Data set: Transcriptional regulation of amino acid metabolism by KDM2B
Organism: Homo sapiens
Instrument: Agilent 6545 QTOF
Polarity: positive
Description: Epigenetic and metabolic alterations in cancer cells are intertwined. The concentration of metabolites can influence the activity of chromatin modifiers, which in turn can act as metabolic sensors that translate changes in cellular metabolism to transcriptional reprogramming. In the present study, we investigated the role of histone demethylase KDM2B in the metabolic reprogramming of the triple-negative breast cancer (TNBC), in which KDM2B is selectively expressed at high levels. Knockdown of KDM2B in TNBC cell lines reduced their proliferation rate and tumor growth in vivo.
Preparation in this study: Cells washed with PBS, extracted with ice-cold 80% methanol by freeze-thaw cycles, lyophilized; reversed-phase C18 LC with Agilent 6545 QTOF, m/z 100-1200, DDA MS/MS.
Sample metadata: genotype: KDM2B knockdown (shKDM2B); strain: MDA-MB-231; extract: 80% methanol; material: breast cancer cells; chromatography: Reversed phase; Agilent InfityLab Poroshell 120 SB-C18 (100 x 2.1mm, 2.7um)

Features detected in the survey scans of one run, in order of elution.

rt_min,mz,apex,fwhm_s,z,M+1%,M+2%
1.20,287.992,6.2e5,4,-,-,-
1.20,544.614,6.0e5,3,-,-,-
1.20,786.435,6.0e5,4,-,-,-
1.20,197.100,5.9e5,3,-,-,-
1.20,416.731,5.8e5,3,-,-,-
1.20,482.829,5.5e5,3,-,-,-
1.20,622.544,5.4e5,4,-,-,-
1.20,401.912,5.2e5,3,-,-,-
1.20,150.013,4.8e5,3,-,-,-
1.20,706.526,4.8e5,3,-,-,-
1.20,245.233,4.6e5,3,-,-,-
1.20,210.157,4.6e5,3,-,-,-
1.20,124.037,4.4e5,4,-,-,-
1.20,441.297,4.3e5,3,-,-,-
1.20,638.627,4.2e5,3,-,-,-
1.20,484.826,3.9e5,3,-,-,-
1.20,304.825,3.7e5,3,-,-,-
1.20,528.655,3.6e5,3,-,-,-
1.20,540.788,3.6e5,3,-,-,-
1.20,602.574,3.5e5,3,-,-,-
1.20,708.519,3.2e5,4,-,-,-
1.20,592.605,3.2e5,3,-,-,-
1.20,586.614,3.0e5,3,-,-,-
1.20,722.484,3.0e5,3,-,-,-
1.20,619.581,2.8e5,4,-,-,-
1.20,286.771,2.7e5,3,-,-,-
1.20,293.150,2.6e5,3,-,-,-
1.20,340.047,2.4e5,5,-,-,-
1.20,98.021,2.2e5,3,-,-,-
1.20,982.336,2.1e5,3,-,-,-
1.20,860.413,2.1e5,3,-,-,-
1.20,177.024,2.0e5,3,-,-,-
1.20,204.922,1.9e5,3,-,-,-
1.20,900.354,1.7e5,3,-,-,-
1.21,306.957,1.4e6,3,-,-,-
1.21,329.922,1.4e6,3,-,-,-
1.21,151.047,1.4e6,5,-,-,-
1.21,308.953,1.2e6,3,-,-,-
1.21,494.841,9.6e5,3,-,-,-
1.21,250.995,9.5e5,4,-,-,-
1.21,331.919,8.5e5,3,-,-,-
1.21,844.440,7.0e5,3,-,-,-
1.21,389.878,6.8e5,2,-,-,-
1.21,447.837,6.8e5,3,-,-,-
1.21,492.845,6.7e5,3,-,-,-
1.21,842.443,6.6e5,3,-,-,-
1.21,316.986,6.2e5,4,-,-,-
1.21,381.927,5.4e5,3,-,-,-
1.21,155.042,4.7e5,4,-,-,-
1.21,800.411,4.6e5,4,-,-,-
1.21,846.435,3.9e5,4,-,-,-
1.21,445.840,3.9e5,3,-,-,-
1.21,428.912,3.2e5,3,-,-,-
1.21,345.858,2.7e5,3,-,-,-
1.21,497.843,2.6e5,3,-,-,-
1.22,368.957,1.1e6,4,-,-,-
1.22,438.928,9.6e5,5,-,-,-
1.22,124.937,8.2e5,8,-,-,-
1.22,344.844,7.9e5,6,-,-,-
1.22,440.924,7.4e5,4,-,-,-
1.22,449.881,7.0e5,3,-,-,-
1.22,178.008,6.5e5,3,-,-,-
1.22,347.995,6.5e5,4,-,-,-
1.22,399.144,6.1e5,3,-,-,-
1.22,509.837,5.9e5,3,-,-,-
1.22,246.180,5.8e5,3,-,-,-
1.22,341.946,5.5e5,4,-,-,-
1.22,383.971,5.5e5,4,-,-,-
1.22,556.840,5.3e5,5,-,-,-
1.22,393.920,5.2e5,3,-,-,-
1.22,462.805,4.8e5,6,-,-,-
1.22,350.227,4.8e5,3,-,-,-
1.22,370.954,4.7e5,3,-,-,-
1.22,451.878,4.7e5,3,-,-,-
1.22,434.886,4.2e5,3,-,-,-
1.22,441.931,4.0e5,3,-,-,-
1.22,223.985,4.0e5,3,-,-,-
1.22,399.905,3.8e5,2,-,-,-
1.22,334.943,2.6e5,4,-,-,-
1.22,554.844,2.4e5,6,-,-,-
1.22,371.102,2.2e5,3,-,-,-
1.22,446.810,1.8e5,4,-,-,-
1.23,391.922,1.4e6,4,-,-,-
1.23,283.987,1.2e6,4,-,-,-
1.23,404.847,1.2e6,6,-,-,-
1.23,408.974,1.0e6,3,-,-,-
1.23,430.958,9.0e5,3,-,-,-
1.23,251.979,8.0e5,5,-,-,-
1.23,382.966,7.7e5,5,-,-,-
1.23,498.783,7.3e5,5,-,-,-
1.23,511.882,7.2e5,4,-,-,-
1.23,296.065,6.0e5,5,-,-,-
1.23,108.011,5.4e5,5,-,-,-
1.23,327.956,4.9e5,5,-,-,-
1.23,498.882,4.5e5,7,-,-,-
1.23,500.780,4.1e5,5,-,-,-
1.23,349.121,4.0e5,3,-,-,-
1.23,349.938,3.8e5,4,-,-,-
1.23,252.107,3.5e5,4,-,-,-
1.23,569.839,3.4e5,4,-,-,-
1.23,297.967,3.0e5,3,-,-,-
1.23,631.839,2.6e5,3,-,-,-
1.23,461.904,2.3e5,3,-,-,-
1.23,355.945,2.0e5,3,-,-,-
1.23,653.822,2.0e5,3,-,-,-
1.23,571.837,2.0e5,5,-,-,-
1.23,522.761,1.7e5,7,-,-,-
1.23,458.008,1.7e5,5,-,-,-
1.24,87.044,1.3e6,4,-,-,-
1.24,453.922,1.3e6,5,-,-,-
1.24,86.060,1.2e6,4,-,-,-
1.24,442.969,1.1e6,5,-,-,-
1.24,116.995,1.1e6,3,-,-,-
1.24,100.989,9.7e5,4,-,-,-
1.24,301.028,9.3e5,4,-,-,-
1.24,420.988,9.1e5,4,-,-,-
1.24,551.899,8.6e5,4,-,-,-
1.24,573.882,8.3e5,3,-,-,-
1.24,372.087,8.3e5,3,-,-,-
1.24,622.783,7.4e5,3,-,-,-
1.24,445.972,6.4e5,3,-,-,-
1.24,386.993,6.3e5,3,-,-,-
1.24,350.104,6.3e5,4,-,-,-
1.24,254.149,5.7e5,2,-,-,-
1.24,330.894,5.4e5,8,-,-,-
1.24,97.029,5.3e5,5,-,-,-
1.24,500.929,5.2e5,4,-,-,-
1.24,423.990,4.8e5,3,-,-,-
1.24,400.050,4.7e5,5,-,-,-
1.24,562.928,4.1e5,3,-,-,-
1.24,649.875,4.1e5,3,-,-,-
1.24,693.838,4.0e5,2,-,-,-
1.24,361.058,3.8e5,3,-,-,-
1.24,565.930,3.7e5,3,-,-,-
1.24,671.858,3.5e5,3,-,-,-
1.24,558.886,3.2e5,3,-,-,-
1.24,94.065,3.1e5,4,-,-,-
1.24,742.740,3.0e5,3,-,-,-
1.24,359.982,3.0e5,3,-,-,-
1.24,300.862,2.9e5,5,-,-,-
1.24,469.897,2.9e5,3,-,-,-
1.24,543.949,2.7e5,3,-,-,-
1.24,351.141,2.5e5,3,-,-,-
1.24,644.763,2.3e5,4,-,-,-
1.24,378.068,2.2e5,3,-,-,-
1.24,183.086,2.1e5,3,-,-,-
1.24,720.759,2.0e5,3,-,-,-
1.24,522.910,1.9e5,5,-,-,-
1.24,375.089,1.8e5,3,-,-,-
1.24,276.985,1.8e5,5,-,-,-
1.24,521.966,1.7e5,3,-,-,-
1.26,502.824,1.4e6,4,-,-,-
1.26,85.029,1.4e6,9,-,-,-
1.26,480.842,1.3e6,3,-,-,-
1.26,387.977,1.2e6,3,-,-,-
1.26,113.000,7.6e5,5,-,-,-
1.26,144.102,7.3e5,3,-,-,-
1.26,458.860,6.9e5,5,-,-,-
1.26,600.800,6.6e5,3,-,-,-
1.26,186.016,5.9e5,5,-,-,-
1.26,279.047,5.0e5,3,-,-,-
1.26,529.917,4.8e5,4,-,-,-
1.26,139.086,3.6e5,6,-,-,-
1.26,264.910,3.3e5,3,-,-,-
1.26,582.764,2.7e5,5,-,-,-
1.26,578.820,2.7e5,4,-,-,-
1.26,292.045,2.6e5,4,-,-,-
1.26,241.970,2.6e5,5,-,-,-
1.26,558.737,2.5e5,5,-,-,-
1.26,305.974,2.5e5,5,-,-,-
1.26,396.943,2.4e5,5,-,-,-
1.26,420.820,2.3e5,5,-,-,-
1.26,620.886,2.2e5,4,-,-,-
1.26,394.797,2.2e5,5,-,-,-
1.26,682.886,2.1e5,3,-,-,-
1.26,316.111,2.0e5,3,-,-,-
1.26,514.028,2.0e5,3,-,-,-
1.26,109.028,2.0e5,5,-,-,-
1.26,524.981,1.9e5,3,-,-,-
1.26,702.721,1.8e5,3,-,-,-
1.26,291.118,1.5e5,3,-,-,-
1.27,331.111,1.2e6,6,-,-,-
1.27,166.053,4.8e5,5,-,-,-
1.27,103.039,4.4e5,15,-,-,-
1.27,173.164,4.3e5,3,-,-,-
1.27,179.063,4.3e5,5,-,-,-
1.27,168.032,3.2e5,3,-,-,-
1.27,191.146,2.7e5,14,-,-,-
1.27,485.954,2.6e5,3,-,-,-
1.27,353.092,2.5e5,6,-,-,-
1.27,640.721,2.3e5,5,-,-,-
1.28,389.179,4.7e5,3,-,-,-
1.28,489.113,4.5e5,6,-,-,-
1.28,229.129,4.1e5,3,-,-,-
1.28,181.032,4.1e5,5,-,-,-
1.28,187.000,1.8e5,4,-,-,-
1.28,411.401,1.8e5,9,-,-,-
1.28,156.963,1.6e5,5,-,-,-
1.29,122.071,1.4e6,10,-,-,-
1.29,175.089,1.0e6,8,-,-,-
